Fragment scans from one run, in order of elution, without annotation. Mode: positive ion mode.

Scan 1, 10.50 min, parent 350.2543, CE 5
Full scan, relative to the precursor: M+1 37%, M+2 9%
116.0494:262
170.9944:269
171.1109:493
194.0319:219
218.8814:162
237.8540:175
271.2268:300
276.7066:256
331.9223:181
350.2561:999

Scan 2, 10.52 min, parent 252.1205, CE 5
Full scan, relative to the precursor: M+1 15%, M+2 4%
50.0377:749
107.9134:390
153.0416:421
172.8571:406
195.0247:468
196.0575:437
224.0844:890
237.2013:484
242.9959:406
252.1175:999

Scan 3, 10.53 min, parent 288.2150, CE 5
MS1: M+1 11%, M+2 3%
55.9131:602
99.1093:291
181.8696:999
209.0779:307
214.8671:461
215.9154:307
221.1168:871
246.8844:833
260.0621:423
274.8047:333

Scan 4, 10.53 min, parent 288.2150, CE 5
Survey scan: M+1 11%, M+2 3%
129.0993:258
224.1318:999
228.7711:338
242.1143:274
245.8949:242
248.8573:516
256.0636:338

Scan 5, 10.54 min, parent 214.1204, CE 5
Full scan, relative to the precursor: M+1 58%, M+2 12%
109.8507:320
114.0269:280
124.0271:999
138.9628:300
161.0665:979
194.9042:280
208.8852:579
209.2516:519
211.8269:360
214.1236:559

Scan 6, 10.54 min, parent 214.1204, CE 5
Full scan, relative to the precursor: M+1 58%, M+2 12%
63.9602:246
67.0864:353
91.0461:645
156.9886:338
190.1059:999
214.1191:446

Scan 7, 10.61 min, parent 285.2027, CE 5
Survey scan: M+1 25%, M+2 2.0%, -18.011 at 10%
85.0216:999
177.0592:634
193.2225:288
203.8534:327
251.0871:557
267.1704:615
285.2004:307

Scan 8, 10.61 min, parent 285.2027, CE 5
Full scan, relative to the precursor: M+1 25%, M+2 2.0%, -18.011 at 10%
64.0074:906
72.0368:534
139.1050:999
193.0950:534
244.8804:627
247.8808:674
261.0288:395

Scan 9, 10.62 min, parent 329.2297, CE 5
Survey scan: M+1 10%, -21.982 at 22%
65.0186:359
124.8900:414
149.9574:999
162.0750:393
166.8851:359
168.1308:505
253.1577:427
267.7026:337
308.7311:303
329.2266:662

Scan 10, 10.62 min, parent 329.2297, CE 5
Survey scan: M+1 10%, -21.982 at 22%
173.8410:246
211.1435:100
240.8051:265
329.2312:999

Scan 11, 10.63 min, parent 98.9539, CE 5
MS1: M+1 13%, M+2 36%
59.9336:540
60.0827:999
68.9284:513
77.0325:594
88.0743:617
90.0297:432

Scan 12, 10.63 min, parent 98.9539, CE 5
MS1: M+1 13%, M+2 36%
58.8475:999

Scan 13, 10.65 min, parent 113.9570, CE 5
51.3834:833
53.6082:472
62.2297:805
62.7435:472
63.6533:611
65.1336:833
67.8478:577
75.7703:999
95.1418:943
95.2569:939

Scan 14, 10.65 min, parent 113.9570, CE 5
68.4604:504
72.9301:623
80.5894:999
87.5373:662
88.1830:725
113.9547:914

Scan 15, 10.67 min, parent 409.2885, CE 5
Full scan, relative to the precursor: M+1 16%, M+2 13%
175.8180:155
182.0006:129
256.8983:129
372.0170:129
409.2857:999

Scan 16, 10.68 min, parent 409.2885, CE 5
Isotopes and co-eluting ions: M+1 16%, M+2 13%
50.9614:124
111.0620:267
142.0207:162
142.0871:255
180.8455:155
277.0090:435
366.2651:162
370.2089:137
389.0216:168
409.2904:999

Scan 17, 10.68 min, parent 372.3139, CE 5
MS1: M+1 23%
85.0203:101
164.1289:122
171.9355:80
255.2250:162
255.2316:126
265.8817:124
276.8735:91
294.6971:87
313.0008:176
372.3139:999

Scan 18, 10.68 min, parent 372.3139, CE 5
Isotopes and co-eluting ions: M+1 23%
85.0219:81
130.8260:60
238.7286:49
255.2277:85
255.2352:44
256.2295:55
268.2623:431
269.2623:62
312.6855:90
372.3167:999

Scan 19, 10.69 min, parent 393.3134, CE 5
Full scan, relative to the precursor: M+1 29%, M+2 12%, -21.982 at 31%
105.0243:439
140.0092:318
207.0043:271
218.9166:401
226.2358:345
231.0262:999
335.2147:452
353.2540:458
384.6626:383
393.3090:756

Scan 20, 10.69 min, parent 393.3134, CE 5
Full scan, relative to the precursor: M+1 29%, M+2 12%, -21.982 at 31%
109.0173:155
233.1389:405
234.7988:103
268.2636:155
291.2469:331
346.3170:228
360.0036:155
372.4313:280
385.2132:155
393.3139:999

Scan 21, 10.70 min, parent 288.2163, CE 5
66.8812:428
96.0993:360
201.8938:333
203.1031:428
213.1565:571
220.1851:999
229.1387:333
239.2659:365
248.7570:412
288.2188:380

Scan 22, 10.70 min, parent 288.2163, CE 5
85.0203:219
241.1696:245
248.8588:123
249.2273:131
288.2179:999

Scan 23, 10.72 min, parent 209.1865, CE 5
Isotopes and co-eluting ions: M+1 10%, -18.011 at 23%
64.0603:285
74.0425:285
84.9236:140
85.0405:357
112.8985:349
135.1105:420
169.0860:143
170.9814:166
192.0964:270
209.1867:999

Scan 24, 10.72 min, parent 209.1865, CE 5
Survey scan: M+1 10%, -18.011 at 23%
83.0746:250
127.9558:278
136.9304:139
149.0524:213
151.1082:204
153.1203:250
163.1006:176
171.1593:148
209.1840:999

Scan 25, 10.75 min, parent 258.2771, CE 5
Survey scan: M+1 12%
117.9545:363
156.9134:509
159.1042:690
220.8611:291
229.1151:672
258.2734:999

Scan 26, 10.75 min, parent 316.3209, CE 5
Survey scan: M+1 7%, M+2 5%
184.8563:384
243.1187:999
277.1098:384
278.9655:365

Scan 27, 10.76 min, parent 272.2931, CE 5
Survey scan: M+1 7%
69.0217:305
90.1073:231
121.0220:208
156.9087:400
179.0278:421
232.8872:189
234.8380:200
258.8740:294
262.0678:263
272.2903:999

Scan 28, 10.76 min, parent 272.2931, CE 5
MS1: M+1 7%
109.0721:333
147.0838:94
172.0664:131
188.8886:70
189.9898:108
200.8534:94
237.1844:103
266.7989:98
272.2946:999

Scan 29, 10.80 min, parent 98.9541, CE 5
61.2739:518
64.6013:703
69.3701:555
77.1343:999
79.2133:629
85.6604:666
88.9359:658
96.9948:703

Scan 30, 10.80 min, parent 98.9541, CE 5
64.7859:999

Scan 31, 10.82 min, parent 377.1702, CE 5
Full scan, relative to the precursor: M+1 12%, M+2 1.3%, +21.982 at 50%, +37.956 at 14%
169.0918:446
178.0736:386
185.8954:229
300.0665:301
310.9817:603
315.1505:313
346.8923:253
356.8417:229
374.3780:217
377.1662:999

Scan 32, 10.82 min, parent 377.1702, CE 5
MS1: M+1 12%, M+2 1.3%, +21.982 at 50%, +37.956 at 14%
82.9293:999
121.9255:459
156.8265:512
180.0221:373
193.0929:373
201.0433:512
257.0665:629
339.0622:442
358.0818:466
377.1665:419

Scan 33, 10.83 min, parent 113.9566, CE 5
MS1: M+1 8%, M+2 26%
51.1676:999
51.4188:301
63.7058:283
71.4814:434
72.9226:283
78.5890:358
90.0763:301
102.6292:377
108.7344:434
112.0263:377

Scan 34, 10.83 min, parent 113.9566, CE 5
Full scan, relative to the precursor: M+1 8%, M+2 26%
75.3999:192
91.3837:179
98.0824:192
113.9573:999

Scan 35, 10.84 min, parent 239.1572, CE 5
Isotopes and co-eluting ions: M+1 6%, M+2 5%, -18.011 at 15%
72.0818:268
125.9852:303
127.1077:410
161.0540:357
169.1729:321
172.8530:285
185.0880:357
200.9959:250
211.8874:392
239.1607:999

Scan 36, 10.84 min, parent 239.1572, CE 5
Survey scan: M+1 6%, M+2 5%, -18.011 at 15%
94.8564:431
125.0162:293
137.0893:723
154.0763:999
190.9255:258

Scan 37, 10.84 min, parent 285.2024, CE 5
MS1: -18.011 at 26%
80.1005:255
124.9829:235
134.9837:235
162.8944:363
228.1809:441
260.8241:451
266.7088:431
268.8701:353
285.1994:409
285.2047:999

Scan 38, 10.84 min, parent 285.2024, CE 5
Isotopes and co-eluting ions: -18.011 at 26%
131.9849:265
144.0965:341
177.8527:303
190.9042:379
219.0698:436
222.9099:815
243.8826:549
268.0868:284
285.2016:999

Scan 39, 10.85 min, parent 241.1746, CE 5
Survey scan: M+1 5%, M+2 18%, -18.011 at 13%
71.0348:589
107.0983:589
153.9737:999
168.2130:571
171.8773:500
180.2318:624
184.8562:482
202.8922:696
213.8841:696
241.1727:660

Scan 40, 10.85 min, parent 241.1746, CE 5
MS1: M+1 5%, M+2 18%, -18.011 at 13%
102.0392:714
139.1065:904
227.7859:999

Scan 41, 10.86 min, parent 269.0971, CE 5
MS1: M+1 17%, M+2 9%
95.0267:741
134.0523:483
163.9055:569
167.0447:515
169.9097:870
205.7822:999
238.8740:644
258.7759:548
269.0959:625

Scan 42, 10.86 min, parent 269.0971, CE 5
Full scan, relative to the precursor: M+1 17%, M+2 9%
112.9825:486
140.8666:594
167.0290:702
185.0361:378
230.8669:378
241.0993:540
269.0983:999

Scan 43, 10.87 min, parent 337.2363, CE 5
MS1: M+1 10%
143.0750:277
147.8568:359
264.2318:226
267.9531:205
270.0359:226
270.0770:277
280.8333:185
299.1313:175
321.0911:221
337.2362:999

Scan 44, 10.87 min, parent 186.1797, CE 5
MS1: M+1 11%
69.6159:302
90.7997:264
91.7351:339
118.2601:999
121.2853:358
186.1799:283

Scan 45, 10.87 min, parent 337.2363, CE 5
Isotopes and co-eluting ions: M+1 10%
147.0764:173
160.0695:113
204.8270:161
319.0934:127
337.2364:999

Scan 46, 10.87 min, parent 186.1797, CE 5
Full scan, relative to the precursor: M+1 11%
98.9542:451
148.0775:338
186.1810:999

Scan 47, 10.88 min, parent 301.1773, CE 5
102.9806:495
129.0764:430
134.1079:366
183.7775:624
199.2408:667
216.2268:474
257.2354:409
275.7785:495
284.2914:861
301.1747:999

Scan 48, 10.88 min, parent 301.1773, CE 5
180.8618:367
230.8619:489
252.1728:999
265.7235:367
266.8326:408
267.0107:306
301.1778:306

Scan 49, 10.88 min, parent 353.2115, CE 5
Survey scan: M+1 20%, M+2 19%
97.9612:222
148.1443:370
170.0440:444
219.0611:204
221.8977:287
237.8984:305
290.6870:453
312.1560:527
328.3266:259
353.2079:999

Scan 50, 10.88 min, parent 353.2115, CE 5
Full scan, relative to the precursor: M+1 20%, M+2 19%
211.2041:963
244.1524:518
255.0651:303
306.8205:285
316.1384:339
334.7458:357
353.2103:999

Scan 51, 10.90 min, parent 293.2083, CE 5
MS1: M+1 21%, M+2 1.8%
79.1135:271
93.9164:320
117.8714:445
190.1658:310
194.8844:562
210.8796:301
236.9759:388
253.0849:398
269.0309:252
293.2047:999

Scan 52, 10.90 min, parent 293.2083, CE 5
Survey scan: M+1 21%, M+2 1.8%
118.8673:154
165.0289:252
199.1456:146
205.1493:179
254.0248:154
254.2762:130
255.0645:341
262.7401:203
287.7787:138
293.2083:999

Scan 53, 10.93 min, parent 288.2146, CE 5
70.9775:333
82.0737:397
127.1050:583
132.9739:416
145.0889:333
200.1456:416
207.9277:400
243.7796:583
246.8444:316
261.1889:999

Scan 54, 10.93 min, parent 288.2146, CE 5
141.9287:766
159.1113:866
188.8570:633
190.0601:663
215.1056:799
230.1850:599
246.8567:766
248.1198:866
265.7591:999
288.2148:666

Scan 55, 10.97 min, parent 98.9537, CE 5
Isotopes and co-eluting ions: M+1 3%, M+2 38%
52.2857:599
58.2935:999
61.1995:327
63.1104:411
69.5459:500
70.1591:313
73.6843:428
74.2581:342
77.8379:200
88.6301:200

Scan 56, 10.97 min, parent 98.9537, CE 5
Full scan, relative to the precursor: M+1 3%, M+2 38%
52.1370:349
62.3979:325
67.7975:627
67.8868:999

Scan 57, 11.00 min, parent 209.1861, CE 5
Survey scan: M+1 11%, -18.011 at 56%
72.0800:354
79.0450:156
126.9520:219
209.1853:999

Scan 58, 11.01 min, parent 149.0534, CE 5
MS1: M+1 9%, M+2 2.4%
66.0101:67
77.0307:58
105.0241:55
107.0778:64
125.9206:70
126.1328:41
130.9787:75
132.0917:72
137.0574:46
149.0529:999

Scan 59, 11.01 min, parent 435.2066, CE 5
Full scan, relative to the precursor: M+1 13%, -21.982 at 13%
224.7757:125
245.7192:98
270.2820:120
309.1676:136
341.1041:83
344.9175:83
359.2819:480
382.0511:110
390.8272:83
435.2074:999

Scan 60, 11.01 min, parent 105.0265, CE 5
85.1803:999

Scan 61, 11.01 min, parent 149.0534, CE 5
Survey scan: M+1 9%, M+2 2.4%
105.0239:116
105.0289:42
106.0278:98
149.0529:999

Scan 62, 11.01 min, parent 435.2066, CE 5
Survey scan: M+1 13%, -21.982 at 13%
120.9452:136
163.0700:266
230.8035:137
295.1793:315
353.1781:129
435.2086:999

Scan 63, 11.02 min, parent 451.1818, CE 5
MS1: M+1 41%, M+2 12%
193.8089:203
291.0681:210
291.8331:239
316.0056:224
330.1617:261
391.8896:195
403.9437:434
428.8467:268
449.3781:253
451.1758:999

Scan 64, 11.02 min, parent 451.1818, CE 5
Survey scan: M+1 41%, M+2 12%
81.0617:210
223.2621:278
257.9588:248
283.1159:240
331.1745:255
393.1585:210
403.1063:210
403.1416:218
445.3424:346
451.1788:999

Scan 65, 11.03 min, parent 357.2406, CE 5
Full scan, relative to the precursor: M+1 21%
97.9474:657
143.0842:414
231.2000:500
239.1073:471
245.7500:485
255.1677:999
297.2910:500
325.2143:557
325.6946:714
344.3970:842

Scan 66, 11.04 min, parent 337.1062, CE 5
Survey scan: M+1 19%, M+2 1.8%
121.8392:15
151.9179:12
176.9402:12
189.9468:18
191.1402:12
230.9052:13
256.0374:23
270.1551:14
311.9810:16
337.1071:999

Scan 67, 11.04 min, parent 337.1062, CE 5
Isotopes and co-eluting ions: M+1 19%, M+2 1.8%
150.9749:16
201.1588:25
211.2263:24
212.1358:16
260.1240:39
274.0628:17
280.8376:20
299.0575:19
304.8555:28
337.1055:999

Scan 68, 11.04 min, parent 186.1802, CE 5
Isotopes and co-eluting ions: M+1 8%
102.9476:611
116.0983:611
125.1363:239
140.0379:775
161.0639:597
186.1764:999

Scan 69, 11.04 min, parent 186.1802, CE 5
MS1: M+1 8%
93.9250:416
132.9592:444
149.9854:555
150.9210:999
186.1822:943

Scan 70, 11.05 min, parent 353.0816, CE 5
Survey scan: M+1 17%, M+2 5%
52.0618:322
122.0945:299
139.8563:555
163.0153:544
197.0391:422
213.0122:344
254.8647:298
255.1755:533
255.8688:366
315.1327:999

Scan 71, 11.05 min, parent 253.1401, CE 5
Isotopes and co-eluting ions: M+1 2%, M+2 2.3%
91.9729:344
111.0364:246
186.1214:426
194.9547:360
211.0910:246
223.1039:262
225.9204:802
236.9962:360
238.0977:328
253.1406:999

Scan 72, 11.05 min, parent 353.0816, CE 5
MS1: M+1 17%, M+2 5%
103.0670:322
128.1040:762
203.0751:372
254.8684:356
290.2199:288
313.0527:322
325.2102:474
325.9430:440
339.1537:830
353.0807:999

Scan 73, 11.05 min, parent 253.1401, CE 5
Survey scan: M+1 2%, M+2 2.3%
87.0607:165
96.0745:209
130.9209:252
143.0790:220
163.0757:626
167.9685:209
170.9062:187
214.9970:176
215.8383:198
253.1406:999

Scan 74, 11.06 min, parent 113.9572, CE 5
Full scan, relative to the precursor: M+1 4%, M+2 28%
50.1931:624
57.8232:469
58.1029:999
59.2137:843
62.1505:562
62.1688:656
68.8871:871
72.9302:742
97.1344:500
102.2001:500

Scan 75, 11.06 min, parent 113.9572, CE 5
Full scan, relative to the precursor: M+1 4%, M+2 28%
78.0115:999

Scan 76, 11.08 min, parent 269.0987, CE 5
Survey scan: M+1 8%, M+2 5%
103.1245:225
161.9028:285
195.9024:225
200.1932:640
201.0639:225
214.0374:652
217.9596:273
254.9144:474
254.9731:558
269.0986:999

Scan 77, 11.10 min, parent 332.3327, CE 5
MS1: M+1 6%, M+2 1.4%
61.9249:352
119.0782:424
135.9014:342
157.0504:409
169.0990:588
170.8329:383
199.8698:520
298.7539:410
306.9720:547
332.3349:999

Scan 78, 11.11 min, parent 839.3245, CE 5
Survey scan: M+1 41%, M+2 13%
157.9308:189
352.9975:156
382.9824:261
396.3263:173
449.0561:151
511.0240:177
520.9612:177
521.0560:164
749.0700:164
839.3287:999

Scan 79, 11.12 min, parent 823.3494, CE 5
183.1134:409
479.7155:295
490.0818:456
500.1900:314
549.1639:304
549.7493:352
596.9028:485
627.2829:390
823.3406:558
823.3539:999

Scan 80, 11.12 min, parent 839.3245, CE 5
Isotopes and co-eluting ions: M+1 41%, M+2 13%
308.7606:122
373.4150:46
552.0185:52
576.1119:71
616.1785:62
690.9205:62
726.9311:57
732.1523:125
773.1625:95
839.3181:999

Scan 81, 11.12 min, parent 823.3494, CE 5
387.8445:243
433.9470:312
484.5592:554
597.6201:231
613.5717:312
737.0508:254
738.0436:185
754.6501:219
811.9149:219
823.3474:999

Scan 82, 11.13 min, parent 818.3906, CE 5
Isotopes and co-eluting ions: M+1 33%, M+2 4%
448.1611:406
506.7789:629
568.0038:747
601.1837:354
715.2235:524
728.2820:367
743.7386:511
774.3420:577
818.3815:999
818.3990:545

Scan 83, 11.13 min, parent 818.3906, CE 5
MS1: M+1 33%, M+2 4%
306.2042:422
318.8430:224
391.3417:296
393.9946:305
475.8134:260
654.1830:215
678.3682:242
683.4964:484
783.3365:368
818.3875:999

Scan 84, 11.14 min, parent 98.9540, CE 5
52.6438:745
62.1397:791
68.3565:916
69.1140:810
72.3768:666
83.3858:999

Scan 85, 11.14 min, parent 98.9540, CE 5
59.6180:999

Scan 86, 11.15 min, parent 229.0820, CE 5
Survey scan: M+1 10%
93.0619:391
151.0338:225
151.0401:178
226.1259:237
229.0810:999

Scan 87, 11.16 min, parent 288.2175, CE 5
50.0761:479
69.9670:999
97.9507:329
127.0222:520
163.8996:424
212.0341:561
215.0667:452
232.1623:329
238.0382:356
271.0173:643

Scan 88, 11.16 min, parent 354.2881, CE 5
103.0682:999
125.0831:354
176.9852:298
240.8299:298
276.7357:418
286.6883:358
325.2134:388
326.7376:328
339.2262:403
354.2891:814

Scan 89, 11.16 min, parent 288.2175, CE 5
127.0858:508
127.8799:431
178.1194:450
190.1323:450
212.0925:294
243.1696:666
248.8558:744
273.1899:999

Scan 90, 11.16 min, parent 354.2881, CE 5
103.0684:999
200.0285:410
235.8361:375
250.9373:518
297.9321:446
306.0296:589
306.1115:839
325.2054:426
325.2170:410
328.1527:392

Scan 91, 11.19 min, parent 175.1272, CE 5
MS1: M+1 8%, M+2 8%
71.0081:413
75.0717:326
77.0491:543
83.9356:455
87.9071:999
102.9024:369
132.1712:326
170.8140:326

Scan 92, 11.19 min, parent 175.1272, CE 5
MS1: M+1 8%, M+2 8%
75.0830:500
77.6180:535
89.6531:571
92.8926:999
118.0542:892

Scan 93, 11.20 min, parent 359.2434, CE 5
71.0262:268
169.7919:246
174.9373:246
240.9853:239
317.3118:326
321.0268:391
338.0152:420
349.4031:217
352.6957:246
359.2414:999

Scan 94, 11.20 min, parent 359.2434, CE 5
174.1254:730
222.0833:999
260.8354:730
280.1534:884
295.1590:615
314.6775:922
333.0822:730
344.0797:769
346.1952:692

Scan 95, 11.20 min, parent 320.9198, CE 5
92.9914:743
98.9762:767
117.8673:558
139.0928:581
161.0604:651
229.1516:581
234.0648:859
243.0779:999
288.0457:651
320.9156:581

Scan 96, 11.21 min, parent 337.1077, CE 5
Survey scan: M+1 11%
197.0416:327
274.9859:345
280.2331:636
332.7655:636
337.1066:999

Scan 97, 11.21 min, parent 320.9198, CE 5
78.9164:704
98.9745:645
98.9788:411
115.1536:545
159.0749:500
210.9477:636
226.9183:477
231.0036:999
254.1501:568
304.1660:340

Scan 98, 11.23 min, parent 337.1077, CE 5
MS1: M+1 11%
177.1233:391
293.2111:203
295.0312:621
337.1073:999

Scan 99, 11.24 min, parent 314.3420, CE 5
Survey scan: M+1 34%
98.9762:160
115.0391:87
131.9963:101
258.1587:115
266.8166:119
268.1465:119
284.0909:206
308.8334:105
310.8805:211
314.3440:999

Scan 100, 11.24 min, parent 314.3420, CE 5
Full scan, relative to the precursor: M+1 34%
148.1924:49
261.8551:71
280.3089:58
296.2609:97
309.7960:78
314.3434:999

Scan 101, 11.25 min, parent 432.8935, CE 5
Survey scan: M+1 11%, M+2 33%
98.9758:544
205.7715:890
207.8979:515
247.8273:593
256.8183:453
322.9130:905
324.9140:796
335.0480:999
423.6566:827
432.8989:703

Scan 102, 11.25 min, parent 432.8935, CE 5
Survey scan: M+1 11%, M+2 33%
98.9757:869
208.9469:999
210.9438:228
222.0899:315
252.1985:337
282.1340:358
320.9157:255
320.9243:797
350.0998:554
356.8132:847

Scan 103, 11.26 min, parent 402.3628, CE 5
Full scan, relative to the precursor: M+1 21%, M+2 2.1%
161.8811:112
244.0074:127
250.1128:259
251.2316:157
283.2621:999
284.2581:167
311.1091:152
325.1182:188
345.7329:208
402.3580:265

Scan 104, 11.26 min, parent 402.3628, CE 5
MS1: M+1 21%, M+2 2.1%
217.0242:96
246.2424:160
250.0592:160
283.2661:807
284.2644:128
288.0623:269
310.8316:301
363.7290:211
402.3651:999

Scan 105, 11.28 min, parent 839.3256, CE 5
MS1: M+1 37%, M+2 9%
114.8652:553
378.7872:246
386.9652:190
596.7313:497
648.9827:268
663.8509:190
714.6260:413
797.8561:257
823.3531:190
839.3180:999

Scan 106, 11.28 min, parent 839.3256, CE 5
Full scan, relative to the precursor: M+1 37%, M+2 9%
416.4037:129
418.0941:125
447.8129:392
545.4066:134
566.1443:112
567.0145:254
709.6322:125
765.6785:112
824.6580:134
839.3239:999

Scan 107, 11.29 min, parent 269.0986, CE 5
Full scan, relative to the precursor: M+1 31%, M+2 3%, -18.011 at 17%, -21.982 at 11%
84.9513:298
88.0021:379
165.8572:393
203.1774:475
214.0982:379
222.2693:285
245.1875:298
251.0861:447
253.0661:746
269.0990:999

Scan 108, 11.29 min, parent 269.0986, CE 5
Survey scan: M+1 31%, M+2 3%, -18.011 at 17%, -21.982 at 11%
59.9840:298
134.9846:131
170.0947:219
205.9297:166
213.8602:298
228.8902:280
241.0680:158
243.0660:123
257.2655:131
269.0969:999

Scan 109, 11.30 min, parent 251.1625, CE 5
105.1194:344
117.0637:362
123.0746:431
165.0645:672
183.2315:396
197.1122:551
209.0786:896
211.0103:448
219.1336:999
251.1589:551

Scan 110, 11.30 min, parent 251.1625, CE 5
115.9595:474
121.0957:311
129.0615:999
173.1257:459
177.1244:491
190.1325:292
212.8937:246
219.2524:491
251.1589:426
251.1664:246

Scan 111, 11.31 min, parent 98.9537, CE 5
50.0354:579
51.3149:999
53.2345:394
59.5784:420
65.0093:420
69.6811:420
86.7380:465
91.2846:626
92.8047:604
96.0806:762

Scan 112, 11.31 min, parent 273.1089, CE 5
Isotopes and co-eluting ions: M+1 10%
85.0567:999
151.8623:485
174.8491:666
180.1202:575
186.9006:666
198.8983:575
201.0663:575
213.0862:636
218.1463:454
257.0607:939

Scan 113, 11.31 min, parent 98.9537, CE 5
53.5882:999
56.3621:522

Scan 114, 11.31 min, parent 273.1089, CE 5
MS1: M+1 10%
57.9091:288
107.0795:394
153.0800:303
189.1213:394
197.1295:227
211.1445:288
241.8811:424
273.1081:999

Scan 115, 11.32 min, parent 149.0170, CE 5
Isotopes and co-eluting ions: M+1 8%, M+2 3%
56.9723:137
68.8988:157
91.9509:157
92.8997:137
97.0591:245
118.8583:193
121.0213:294
124.0781:509
149.0178:999

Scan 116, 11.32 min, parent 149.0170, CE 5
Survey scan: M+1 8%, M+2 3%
62.7934:170
65.3976:159
66.2117:238
68.3077:522
75.7154:318
93.0261:259
110.7956:340
121.0227:636
124.5880:250
149.0189:999

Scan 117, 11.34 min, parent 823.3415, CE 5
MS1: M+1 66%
110.9797:489
331.0581:767
438.2217:825
575.7616:956
584.8623:536
681.7460:999
688.5466:478
714.4031:652
730.8896:492
762.3981:709

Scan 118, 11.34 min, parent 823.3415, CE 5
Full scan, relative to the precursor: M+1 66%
105.1272:470
498.1257:661
509.4888:529
542.6465:573
558.0307:573
593.5422:455
661.4293:397
675.1505:411
771.0707:411
823.3460:999

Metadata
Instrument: Waters SYNAPT G2-S
